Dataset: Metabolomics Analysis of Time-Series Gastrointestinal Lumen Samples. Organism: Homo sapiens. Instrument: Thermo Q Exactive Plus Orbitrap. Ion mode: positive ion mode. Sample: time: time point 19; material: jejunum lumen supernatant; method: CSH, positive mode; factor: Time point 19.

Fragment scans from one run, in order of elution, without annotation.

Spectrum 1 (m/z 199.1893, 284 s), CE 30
 Product m/z      rel_int
-------------------------
     74.0967            1
    199.1895          100

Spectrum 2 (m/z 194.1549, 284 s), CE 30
 Product m/z      rel_int
-------------------------
     98.0603            1
    135.0445            4
    194.1547          100

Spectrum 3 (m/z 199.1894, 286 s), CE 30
 Product m/z      rel_int
-------------------------
     74.0966            1
     83.0858            1
    100.0759            1
    199.1895          100

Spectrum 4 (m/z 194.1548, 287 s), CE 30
 Product m/z      rel_int
-------------------------
     98.0602            1
    135.0444            5
    194.1546          100

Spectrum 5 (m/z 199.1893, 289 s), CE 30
 Product m/z      rel_int
-------------------------
     74.0965            1
    197.0212            1
    199.1894          100

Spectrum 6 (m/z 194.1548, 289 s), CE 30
 Product m/z      rel_int
-------------------------
     98.0602            1
    135.0446            4
    194.1547          100

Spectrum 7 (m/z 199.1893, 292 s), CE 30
 Product m/z      rel_int
-------------------------
     74.0965            1
     83.0857            1
    199.1894          100

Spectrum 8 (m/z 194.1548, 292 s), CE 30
 Product m/z      rel_int
-------------------------
     98.0604            1
    135.0444            4
    194.1546          100

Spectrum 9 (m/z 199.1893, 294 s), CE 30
 Product m/z      rel_int
-------------------------
     74.0966            1
    100.0763            1
    199.1893          100

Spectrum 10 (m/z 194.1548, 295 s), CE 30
 Product m/z      rel_int
-------------------------
     98.0604            1
    135.0446            4
    194.1547          100

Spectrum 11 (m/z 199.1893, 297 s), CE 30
 Product m/z      rel_int
-------------------------
     74.0966            1
    199.1895          100

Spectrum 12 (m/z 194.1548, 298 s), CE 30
 Product m/z      rel_int
-------------------------
     98.0601            1
    135.0444            4
    194.1546          100

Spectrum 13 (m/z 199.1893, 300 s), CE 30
 Product m/z      rel_int
-------------------------
     74.0967            1
    199.1894          100

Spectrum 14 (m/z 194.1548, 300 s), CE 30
 Product m/z      rel_int
-------------------------
     98.0603            1
    135.0445            4
    194.1547          100

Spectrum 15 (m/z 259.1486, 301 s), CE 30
 Product m/z      rel_int
-------------------------
     86.0231           82
     93.0216           83
    105.9582           81
    191.9738           86
    255.0427          100

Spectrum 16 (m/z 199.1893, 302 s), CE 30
 Product m/z      rel_int
-------------------------
     74.0967            1
     83.0857            1
    197.0077            1
    199.1894          100

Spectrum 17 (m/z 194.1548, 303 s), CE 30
 Product m/z      rel_int
-------------------------
     98.0603            1
    135.0445            4
    194.1547          100

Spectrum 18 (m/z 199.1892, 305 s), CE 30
 Product m/z      rel_int
-------------------------
     74.0966            1
    197.0182            1
    199.1894          100

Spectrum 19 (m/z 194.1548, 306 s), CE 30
 Product m/z      rel_int
-------------------------
     98.0601            1
    135.0445            4
    194.1547          100

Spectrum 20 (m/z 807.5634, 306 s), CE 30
 Product m/z      rel_int
-------------------------
     86.0967           24
    146.9821           26
    556.5085           90
    680.5015           66
    739.5751          100

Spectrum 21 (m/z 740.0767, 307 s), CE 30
 Product m/z      rel_int
-------------------------
     71.0732            5
     86.0967           43
    146.9822           38
    294.2805            3
    516.5151            4
    534.5258            2
    556.5082           96
    557.5114           27
    680.5013          100
    681.5046           27

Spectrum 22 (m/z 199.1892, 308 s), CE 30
 Product m/z      rel_int
-------------------------
     74.0965            1
    197.0284            1
    199.1893          100

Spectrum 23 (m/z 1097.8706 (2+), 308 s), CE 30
 Product m/z      rel_int
-------------------------
     82.1716            2
     86.0967           27
    146.9824           16
    198.0909            2
    516.5142            4
    556.5085           83
    557.5112           28
    680.5015           70
    681.5063           27
    739.5746          100
    740.5789           39
    741.5773            3
   1456.1719            7
   1457.1669            8

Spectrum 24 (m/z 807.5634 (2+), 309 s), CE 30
 Product m/z      rel_int
-------------------------
     82.1714            3
     86.0967           14
    146.9823           12
    556.5082           61
    557.5154            2
    680.5015           60
    681.5042            2
    739.5754          100
    740.5757            2

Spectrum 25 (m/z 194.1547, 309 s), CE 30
 Product m/z      rel_int
-------------------------
     98.0605            1
    135.0444            4
    194.1547          100

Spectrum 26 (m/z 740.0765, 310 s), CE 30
 Product m/z      rel_int
-------------------------
     71.0733            4
     86.0967           44
    146.9822           42
    294.2805            3
    516.5159            5
    556.5082          100
    557.5114           35
    680.5012           88
    681.5043           32

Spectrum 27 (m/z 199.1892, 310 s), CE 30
 Product m/z      rel_int
-------------------------
     74.0966            1
     83.0858            1
    199.1894          100

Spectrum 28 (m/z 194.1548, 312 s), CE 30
 Product m/z      rel_int
-------------------------
     98.0604            1
    135.0446            4
    194.1547          100

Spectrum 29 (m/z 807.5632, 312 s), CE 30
 Product m/z      rel_int
-------------------------
     86.0967           20
    146.9821           18
    556.5090           68
    680.5020           68
    739.5749          100

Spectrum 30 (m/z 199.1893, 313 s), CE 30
 Product m/z      rel_int
-------------------------
     74.0967            1
    197.0092            1
    199.1894          100

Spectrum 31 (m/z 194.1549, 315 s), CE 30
 Product m/z      rel_int
-------------------------
     98.0602            1
    135.0445            3
    194.1546          100

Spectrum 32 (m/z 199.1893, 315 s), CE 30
 Product m/z      rel_int
-------------------------
     74.0965            1
    100.0759            1
    197.0186            1
    199.1893          100

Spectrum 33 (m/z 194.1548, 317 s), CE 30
 Product m/z      rel_int
-------------------------
     98.0602            1
    135.0445            3
    194.1546          100

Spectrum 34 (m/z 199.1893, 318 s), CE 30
 Product m/z      rel_int
-------------------------
     74.0966            1
    199.1894          100

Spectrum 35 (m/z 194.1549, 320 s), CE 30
 Product m/z      rel_int
-------------------------
     98.0601            1
    135.0447            4
    194.1547          100

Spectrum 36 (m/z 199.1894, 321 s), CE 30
 Product m/z      rel_int
-------------------------
     74.0967            1
    199.1895          100

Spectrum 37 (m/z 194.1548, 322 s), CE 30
 Product m/z      rel_int
-------------------------
     84.0447            1
     98.0603            1
    135.0446            4
    194.1547          100

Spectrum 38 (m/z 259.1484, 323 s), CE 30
 Product m/z      rel_int
-------------------------
     77.4489           94
    118.3963           91
    125.6351          100
    125.9929           98
    127.4638           95
    146.8797           90
    173.3883           96
    257.6454           96

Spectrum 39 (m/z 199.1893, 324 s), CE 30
 Product m/z      rel_int
-------------------------
     74.0967            1
     83.0858            1
    199.1894          100

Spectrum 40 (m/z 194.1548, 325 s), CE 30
 Product m/z      rel_int
-------------------------
    135.0446            4
    194.1547          100

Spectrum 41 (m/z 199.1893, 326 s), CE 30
 Product m/z      rel_int
-------------------------
     74.0967            1
     83.0858            1
    199.1895          100

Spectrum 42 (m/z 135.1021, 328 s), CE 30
 Product m/z      rel_int
-------------------------
     73.0648          100

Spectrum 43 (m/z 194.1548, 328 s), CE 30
 Product m/z      rel_int
-------------------------
     98.0604            1
    135.0445            4
    194.1547          100

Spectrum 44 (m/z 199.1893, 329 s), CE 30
 Product m/z      rel_int
-------------------------
     74.0965            1
     83.0857            1
    199.1895          100

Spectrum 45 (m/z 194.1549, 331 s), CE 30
 Product m/z      rel_int
-------------------------
     98.0603            1
    135.0447            4
    194.1547          100

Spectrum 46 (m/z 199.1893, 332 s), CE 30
 Product m/z      rel_int
-------------------------
     74.0967            1
    199.1894          100

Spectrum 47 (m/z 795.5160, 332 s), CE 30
 Product m/z      rel_int
-------------------------
    176.9933            5
    198.9752           91
    216.9855            9
    315.2282            5
    327.2940            3
    451.2215            9
    503.2745            7
    525.2567            6
    795.5157          100

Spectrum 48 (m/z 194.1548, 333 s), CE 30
 Product m/z      rel_int
-------------------------
     98.0604            1
    104.0711            1
    135.0446            4
    194.1548          100

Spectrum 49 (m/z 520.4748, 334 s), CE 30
 Product m/z      rel_int
-------------------------
     78.8713           24
    177.0555          100
    190.9221           30
    252.8712           25

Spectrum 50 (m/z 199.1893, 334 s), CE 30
 Product m/z      rel_int
-------------------------
     74.0968            1
    199.1894          100

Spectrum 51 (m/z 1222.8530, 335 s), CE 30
 Product m/z      rel_int
-------------------------
     70.9700            5
    175.7890            4
    304.1809           15
    563.2274            4
    696.2568            5
   1222.8518          100

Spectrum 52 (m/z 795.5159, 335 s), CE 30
 Product m/z      rel_int
-------------------------
    176.9928            6
    198.9750           98
    216.9862            9
    315.2291            5
    451.2194            7
    503.2760            5
    525.2578            6
    795.5154          100

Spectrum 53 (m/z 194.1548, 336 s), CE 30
 Product m/z      rel_int
-------------------------
     98.0603            1
    135.0443            4
    194.1547          100

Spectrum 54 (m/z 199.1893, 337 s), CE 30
 Product m/z      rel_int
-------------------------
     74.0967            1
     83.0859            1
    100.0760            1
    199.1894          100

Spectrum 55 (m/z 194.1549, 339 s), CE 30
 Product m/z      rel_int
-------------------------
     98.0603            1
    135.0445            4
    194.1547          100

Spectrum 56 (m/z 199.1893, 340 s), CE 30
 Product m/z      rel_int
-------------------------
     74.0966            1
    199.1894          100

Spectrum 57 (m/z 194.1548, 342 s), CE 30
 Product m/z      rel_int
-------------------------
     98.0604            1
    135.0444            4
    194.1546          100

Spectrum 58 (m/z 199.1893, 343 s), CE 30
 Product m/z      rel_int
-------------------------
     74.0966            1
    199.1895          100

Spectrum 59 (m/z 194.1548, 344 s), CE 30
 Product m/z      rel_int
-------------------------
     98.0606            1
    135.0446            4
    194.1547          100

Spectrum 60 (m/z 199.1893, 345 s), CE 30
 Product m/z      rel_int
-------------------------
     74.0965            1
     83.0856            1
    197.0350            1
    199.1894          100

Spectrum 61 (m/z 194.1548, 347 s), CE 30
 Product m/z      rel_int
-------------------------
     98.0604            1
    135.0445            4
    194.1546          100

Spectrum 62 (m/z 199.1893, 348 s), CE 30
 Product m/z      rel_int
-------------------------
     74.0965            1
    197.0120            1
    199.1894          100

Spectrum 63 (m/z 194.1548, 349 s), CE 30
 Product m/z      rel_int
-------------------------
     98.0602            1
    135.0445            4
    194.1547          100
